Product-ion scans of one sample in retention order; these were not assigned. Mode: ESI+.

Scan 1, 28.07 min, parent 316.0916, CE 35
225.973:5 226.998:5 256.885:4 274.946:100 292.748:3 297.069:3 298.081:5

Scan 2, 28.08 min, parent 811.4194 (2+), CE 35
666.062:20 667.005:5 680.143:90 681.029:13 722.654:20 723.536:6 728.103:7 736.407:100 737.045:89 788.169:30 789.257:7 793.231:11 794.076:8 802.084:9 994.431:5 1065.546:12 1066.536:7 1164.611:27 1165.584:17 1166.566:6 1221.580:14 1222.576:10

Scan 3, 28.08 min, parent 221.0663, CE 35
114.010:25 122.939:3 138.967:3 144.179:12 147.054:14 150.061:3 162.026:5 165.102:3 174.995:45 176.943:100 178.023:6 179.168:34 185.190:4 191.053:3 192.975:61 195.163:20 203.084:23 205.007:10 207.023:6 211.813:6 213.820:4 218.247:6

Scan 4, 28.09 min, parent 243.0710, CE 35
77.057:3 145.077:2 153.050:18 169.019:7 173.217:3 186.059:3 196.143:3 197.004:11 198.942:13 199.941:3 200.923:4 202.010:47 211.198:5 214.009:4 215.100:12 217.096:2 225.111:100

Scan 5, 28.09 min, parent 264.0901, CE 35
218.103:3 236.017:3 246.191:8 249.076:100 251.013:3 259.848:2

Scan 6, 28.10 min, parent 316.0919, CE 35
225.916:6 227.119:6 232.272:2 256.934:11 274.936:100 283.247:2 288.052:2 292.928:6 297.324:7 298.096:10 306.967:2

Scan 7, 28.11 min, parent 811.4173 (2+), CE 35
456.247:3 665.818:6 666.521:10 680.098:46 681.042:10 722.639:15 727.680:4 736.621:100 737.572:16 788.146:17 789.059:4 793.286:7 794.208:4 801.761:6 994.507:4 1065.505:6 1066.466:4 1164.595:18 1165.558:10 1166.740:3 1221.580:7 1222.663:5

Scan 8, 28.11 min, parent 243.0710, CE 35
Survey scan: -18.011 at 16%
129.138:3 131.102:2 147.167:2 153.114:23 169.071:3 186.011:4 187.057:4 192.984:3 194.240:4 197.145:9 198.185:6 199.078:10 201.952:81 205.163:2 206.089:3 207.147:5 211.173:3 214.994:6 222.241:11 225.089:100 233.791:6 234.977:9

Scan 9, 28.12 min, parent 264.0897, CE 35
180.123:2 208.085:2 218.124:4 221.066:3 236.094:3 245.192:3 246.222:8 249.014:100 251.055:5

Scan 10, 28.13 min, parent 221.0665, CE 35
107.086:6 112.139:11 114.051:14 133.173:4 144.061:13 147.077:15 165.115:5 175.102:25 177.015:100 178.195:9 179.150:14 193.081:64 195.099:16 203.084:14 204.940:10 206.107:10 211.039:3 211.884:3 218.048:2

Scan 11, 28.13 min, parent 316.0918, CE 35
226.236:3 227.088:2 257.056:4 261.062:4 270.261:4 274.919:100 287.270:3 298.297:6

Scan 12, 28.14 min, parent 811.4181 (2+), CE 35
308.193:6 439.204:5 666.097:23 680.083:92 681.078:16 722.626:23 723.460:6 727.651:6 736.352:100 737.072:98 788.114:34 788.984:9 793.587:16 801.763:13 994.516:8 1065.524:14 1066.587:6 1164.511:30 1165.556:17 1166.574:7 1221.576:13 1222.607:8

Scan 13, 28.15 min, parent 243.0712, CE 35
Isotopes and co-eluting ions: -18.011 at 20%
77.035:10 147.124:3 153.115:9 165.213:3 167.072:3 170.996:3 184.983:3 186.963:7 197.119:12 199.075:5 201.065:3 202.012:63 207.156:6 211.205:5 215.079:8 220.084:8 222.152:3 225.168:100 231.024:4 234.150:6 235.071:7 235.738:7

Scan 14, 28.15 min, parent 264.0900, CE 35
181.076:2 218.180:3 248.104:3 249.134:100 260.038:3

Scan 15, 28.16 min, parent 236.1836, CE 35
151.171:9 166.142:100 179.145:7 204.042:4 208.030:3 218.105:7 221.127:7 227.211:3

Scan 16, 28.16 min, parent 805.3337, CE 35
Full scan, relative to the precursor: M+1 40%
490.128:3 611.207:50 643.236:49 773.229:100

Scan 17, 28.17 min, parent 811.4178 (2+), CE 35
308.319:5 666.067:23 680.104:80 680.940:8 722.600:22 723.631:5 727.617:7 736.391:100 737.068:89 787.906:16 788.579:16 793.187:9 793.858:5 801.764:13 994.464:5 1065.508:11 1066.583:6 1164.562:26 1165.553:15 1166.529:5 1221.630:11 1222.612:7

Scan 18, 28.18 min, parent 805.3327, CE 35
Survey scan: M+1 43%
490.208:3 611.179:46 643.084:48 773.227:100

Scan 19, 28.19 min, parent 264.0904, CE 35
218.169:6 223.080:3 236.011:3 246.182:9 247.010:2 248.093:2 248.989:100 251.152:5

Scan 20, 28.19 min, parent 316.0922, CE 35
133.089:6 213.240:3 225.853:4 227.004:8 232.875:5 241.138:8 251.270:5 253.010:4 257.018:4 260.933:11 273.271:15 274.859:100 279.061:11 279.983:10 288.220:10 290.190:4 293.067:12 295.287:4 298.106:14 300.717:4 302.086:8 306.948:5

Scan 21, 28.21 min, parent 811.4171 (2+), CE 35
308.159:3 665.852:8 666.583:7 680.104:49 680.983:9 722.441:6 723.227:6 727.798:6 736.585:100 737.588:20 787.876:11 788.592:14 792.815:3 793.653:8 801.783:7 994.468:4 1065.499:7 1066.581:5 1164.633:15 1165.631:8 1221.529:7 1222.508:3

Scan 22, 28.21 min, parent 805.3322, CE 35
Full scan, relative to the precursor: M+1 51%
325.055:2 490.218:3 611.278:61 643.210:66 773.261:100

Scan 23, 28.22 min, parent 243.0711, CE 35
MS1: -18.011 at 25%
131.097:4 133.013:5 145.078:6 153.189:3 169.081:4 171.126:4 173.028:3 183.186:3 185.156:5 197.225:14 198.993:13 201.038:3 202.016:62 207.106:10 210.801:4 215.182:3 221.092:4 225.084:100 226.260:3 227.167:6 234.259:3 235.255:17

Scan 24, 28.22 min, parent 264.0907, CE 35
221.232:2 222.943:3 236.022:3 245.290:5 246.236:11 247.816:3 248.967:100 250.922:3

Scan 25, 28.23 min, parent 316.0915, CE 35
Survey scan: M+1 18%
133.132:4 147.118:4 191.122:6 199.154:4 225.859:6 227.091:6 247.298:5 256.063:4 257.140:8 258.186:5 260.870:9 270.018:11 270.829:3 273.231:21 274.979:100 280.138:5 282.158:4 286.110:15 297.182:16 298.189:18 306.901:20 308.149:7

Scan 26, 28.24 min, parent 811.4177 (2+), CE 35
665.886:15 666.604:9 680.091:79 681.001:18 722.356:11 723.058:11 727.964:6 736.377:98 737.090:100 787.934:17 788.625:18 793.175:10 793.994:8 801.729:9 994.477:5 1065.560:12 1066.556:7 1164.558:25 1165.612:17 1166.614:6 1221.644:13 1222.593:5

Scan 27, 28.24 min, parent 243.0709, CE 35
77.080:4 88.041:6 96.895:4 123.167:3 144.049:3 151.091:5 153.176:3 169.127:4 193.158:2 197.138:10 197.992:8 199.070:16 200.059:6 202.066:85 213.162:4 214.094:2 215.129:12 219.902:2 222.007:5 225.175:100 226.257:7 234.143:4

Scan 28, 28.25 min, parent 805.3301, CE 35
611.241:38 643.123:43 737.180:4 773.328:100

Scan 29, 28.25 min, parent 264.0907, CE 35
221.257:2 236.155:2 245.214:3 246.222:9 249.003:100

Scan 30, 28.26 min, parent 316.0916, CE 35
195.093:19 197.079:15 202.191:44 215.087:19 218.139:20 223.180:10 230.223:16 250.309:11 257.213:14 260.255:15 261.158:33 272.014:14 273.180:26 275.013:100 279.113:11 281.337:12 288.024:23 295.739:10 297.331:85 298.094:60 298.847:14 301.272:17

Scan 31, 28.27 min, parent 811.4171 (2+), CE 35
456.262:3 665.997:12 666.907:3 680.104:43 680.999:8 722.632:13 723.792:2 727.796:5 736.607:100 737.546:17 788.169:16 789.151:4 793.560:8 801.845:5 994.472:3 1065.552:8 1066.531:5 1164.600:15 1165.637:11 1166.639:2 1221.557:9 1222.605:3

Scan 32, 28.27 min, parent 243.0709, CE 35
77.021:7 95.106:3 133.118:2 149.061:3 150.826:2 154.115:2 157.059:2 158.888:4 169.081:6 172.180:2 182.044:3 183.178:7 197.123:10 198.172:3 199.136:10 202.008:60 215.090:8 221.764:4 225.208:100 234.072:8 235.180:12

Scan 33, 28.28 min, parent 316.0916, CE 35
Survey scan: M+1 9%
157.107:13 220.102:11 229.224:12 232.291:12 236.192:28 255.164:14 257.022:27 261.106:43 270.049:28 271.104:12 273.019:56 274.766:100 279.953:15 284.009:14 288.042:57 294.102:12 297.312:89 298.318:48 300.340:32 301.095:20 303.112:12 306.849:12

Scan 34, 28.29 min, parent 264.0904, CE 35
180.043:2 218.072:4 223.029:2 236.959:2 245.254:2 246.187:12 246.977:2 248.981:100 250.981:5

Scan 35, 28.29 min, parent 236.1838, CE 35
86.099:100 87.102:61 151.177:2 166.183:13

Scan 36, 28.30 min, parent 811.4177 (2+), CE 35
308.272:3 665.777:6 666.509:9 680.112:47 681.057:9 722.351:7 723.088:8 727.770:5 736.582:100 737.539:19 788.138:19 789.116:7 793.311:8 794.080:5 801.765:5 994.531:5 1065.523:7 1164.571:18 1165.499:11 1166.486:5 1221.570:8 1222.614:4

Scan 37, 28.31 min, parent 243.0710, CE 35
102.104:3 111.054:4 119.030:5 161.117:5 164.987:3 169.146:3 181.179:4 183.167:5 197.073:11 198.914:24 201.936:98 203.182:3 207.197:6 211.117:3 215.225:7 222.150:36 225.151:100 225.944:6 227.032:3 228.090:5 233.972:5 235.183:8

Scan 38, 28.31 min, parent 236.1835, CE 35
86.109:100 87.100:52 166.152:10

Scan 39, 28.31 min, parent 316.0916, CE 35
133.024:17 197.167:21 205.925:31 214.076:14 216.156:15 219.192:35 231.198:16 242.249:24 255.191:28 261.022:79 270.110:34 272.196:37 273.139:90 275.013:100 282.042:24 284.276:57 287.335:54 288.199:99 295.122:19 298.347:84 301.059:30 303.688:28

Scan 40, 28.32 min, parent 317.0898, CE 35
211.215:30 217.115:20 231.156:22 241.901:41 243.045:18 253.258:28 256.020:25 261.067:100 262.201:29 270.236:34 271.125:70 273.296:51 275.987:25 276.938:19 280.076:22 285.318:22 298.125:49 299.133:72 300.979:39 302.280:19 308.076:22 313.949:18

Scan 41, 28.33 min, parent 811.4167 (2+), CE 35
665.843:7 666.550:6 680.117:45 681.063:7 722.400:9 723.152:7 727.802:3 736.600:100 737.536:17 787.956:11 788.577:11 793.214:7 794.088:6 801.699:4 994.445:4 1065.479:7 1066.555:4 1164.570:15 1165.527:9 1166.537:4 1221.536:6 1222.604:4

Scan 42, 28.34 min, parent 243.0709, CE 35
86.017:2 94.914:2 111.134:3 147.194:3 149.139:2 172.800:7 187.091:4 191.242:4 195.142:3 197.108:10 198.896:8 201.936:50 207.195:4 215.237:14 222.118:12 223.142:3 225.129:100 226.170:3 234.038:7 235.123:12

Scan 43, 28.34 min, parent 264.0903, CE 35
147.152:2 180.111:2 218.251:4 223.052:3 235.129:3 236.079:3 237.029:4 245.203:2 246.219:13 246.955:2 248.005:4 249.041:100

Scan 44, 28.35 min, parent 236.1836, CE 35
86.107:100 166.087:14

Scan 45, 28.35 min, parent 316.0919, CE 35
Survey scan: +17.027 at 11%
134.143:14 150.869:18 159.104:18 201.214:14 219.172:20 243.048:13 255.093:13 260.891:93 269.105:12 272.313:45 275.137:62 278.891:51 279.758:19 283.150:23 284.076:22 287.717:18 292.136:13 293.932:14 295.051:68 297.176:62 298.107:100 300.937:16

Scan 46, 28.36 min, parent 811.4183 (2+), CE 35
666.158:20 680.051:78 681.052:17 722.644:17 723.480:6 727.679:8 736.411:100 737.076:93 738.165:7 787.799:15 788.595:17 792.919:6 793.665:10 802.165:5 994.538:7 1065.547:10 1066.504:8 1164.518:25 1165.516:19 1166.584:6 1221.568:10 1222.558:7

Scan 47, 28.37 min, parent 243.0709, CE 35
77.041:14 102.136:2 108.949:2 129.109:6 130.123:2 137.086:4 154.160:3 161.191:5 164.991:8 183.180:12 187.012:3 199.075:11 199.989:2 202.002:60 207.167:13 214.215:4 215.233:9 221.779:3 225.222:100 228.253:2 232.189:2 235.035:10

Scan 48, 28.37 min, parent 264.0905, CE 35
180.130:2 218.215:5 223.138:2 236.073:3 245.090:4 246.276:11 248.996:100 255.029:3

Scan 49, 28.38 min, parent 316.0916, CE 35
172.112:16 177.119:24 192.175:12 197.203:11 200.251:20 230.280:16 242.182:11 255.051:15 260.125:11 261.037:52 270.309:18 271.808:13 273.132:97 275.200:27 284.247:25 286.025:16 287.079:18 288.104:54 292.990:21 297.348:70 298.232:100 300.165:47

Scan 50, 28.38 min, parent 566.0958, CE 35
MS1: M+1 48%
353.234:20 373.225:12 404.180:11 421.447:18 430.992:13 436.195:13 441.331:12 445.392:20 463.452:11 474.033:19 500.840:12 501.760:26 505.008:18 521.273:54 522.254:36 538.411:36 547.213:100 548.122:84 549.155:21 549.826:38 553.647:22 556.810:11

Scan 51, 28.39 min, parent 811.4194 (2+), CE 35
666.078:22 667.015:5 680.091:87 681.037:15 722.621:21 723.688:8 728.021:9 736.341:100 737.055:94 737.895:6 788.134:28 789.067:7 793.204:14 801.796:9 994.552:8 1065.532:10 1066.504:6 1164.547:31 1165.529:15 1166.491:6 1221.601:13 1222.635:10

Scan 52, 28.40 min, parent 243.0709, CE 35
135.915:5 139.020:3 149.057:3 159.115:3 162.134:2 165.179:5 173.185:12 177.949:3 185.192:4 187.197:4 197.106:6 199.017:20 202.076:46 205.100:4 207.248:4 211.140:3 215.055:26 225.139:100 226.270:8 230.778:4 234.224:15 235.291:22

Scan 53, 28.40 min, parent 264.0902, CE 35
218.164:6 220.110:3 222.941:3 236.095:2 236.957:2 246.199:10 247.103:3 249.027:100 251.073:5 255.199:2 259.934:3

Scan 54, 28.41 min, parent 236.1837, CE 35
86.114:100 87.117:64 166.229:14

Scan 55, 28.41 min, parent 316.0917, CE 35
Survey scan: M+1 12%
106.055:13 111.109:11 187.106:12 214.156:18 242.270:17 244.042:12 250.148:11 255.322:23 257.822:38 261.025:72 270.142:59 273.235:89 275.128:42 278.865:35 283.181:11 284.175:24 288.193:12 297.289:73 298.166:100 299.686:39 300.940:27 306.731:32

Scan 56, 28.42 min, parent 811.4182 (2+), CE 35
665.791:5 666.580:9 680.117:46 680.994:12 722.409:9 723.164:6 727.702:4 736.586:100 737.602:20 788.126:17 789.026:6 793.098:7 794.050:5 801.686:4 994.420:3 1065.484:7 1066.511:4 1164.504:16 1165.567:9 1166.523:3 1221.639:8 1222.666:4

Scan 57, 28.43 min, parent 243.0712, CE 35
77.081:6 108.930:3 143.065:5 157.937:4 159.071:3 160.918:2 165.079:2 170.914:7 183.207:6 184.954:4 197.119:17 199.066:16 202.003:62 203.172:3 204.977:5 207.213:8 215.222:19 224.999:100 228.098:2 234.251:9 235.071:11 235.841:6

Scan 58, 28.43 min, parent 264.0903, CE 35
218.162:3 221.112:2 223.156:2 236.159:3 246.196:12 247.065:4 248.951:100 250.978:3

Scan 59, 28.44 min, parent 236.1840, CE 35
86.106:100 87.098:57 166.083:11

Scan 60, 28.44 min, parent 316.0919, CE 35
213.028:13 217.223:18 226.813:12 230.238:10 232.254:13 242.258:19 256.145:11 258.015:21 261.020:86 269.946:21 272.136:40 273.137:92 275.229:10 279.109:29 280.124:22 287.018:12 288.062:34 289.226:12 290.155:24 298.138:100 301.322:24 306.886:15

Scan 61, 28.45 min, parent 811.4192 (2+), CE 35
308.135:3 439.075:3 666.108:12 680.089:43 681.012:10 722.651:13 727.716:3 736.615:100 737.567:17 787.863:9 788.584:9 793.163:8 794.035:5 801.712:4 994.478:4 1065.476:7 1066.489:4 1164.524:15 1165.542:12 1166.590:3 1221.625:7 1222.632:3

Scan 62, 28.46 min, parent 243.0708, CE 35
77.056:8 88.013:5 125.165:5 145.084:7 164.966:5 169.216:11 170.987:5 186.201:4 187.067:8 197.074:8 198.059:4 199.022:16 200.168:6 202.015:57 211.193:3 215.213:17 219.793:5 222.091:7 224.279:4 225.191:100 233.904:6 235.134:23

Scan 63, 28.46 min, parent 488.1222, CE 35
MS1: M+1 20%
149.043:42 166.948:4 205.100:5 222.999:100 249.064:5 265.106:6 266.261:8 399.170:14 400.073:10 401.164:3 402.253:3 415.140:4 434.191:4 442.044:10 443.185:5 444.232:4 447.006:5 452.881:4 469.169:18 470.291:17 470.989:9 472.004:36

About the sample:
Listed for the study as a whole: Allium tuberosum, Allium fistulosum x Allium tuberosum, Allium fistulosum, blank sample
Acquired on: LTQ-FT (Thermo Fisher Scientific)
Sample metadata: cultivar: Kinumidori; organism: Allium tuberosum; tissue: leaf
Title: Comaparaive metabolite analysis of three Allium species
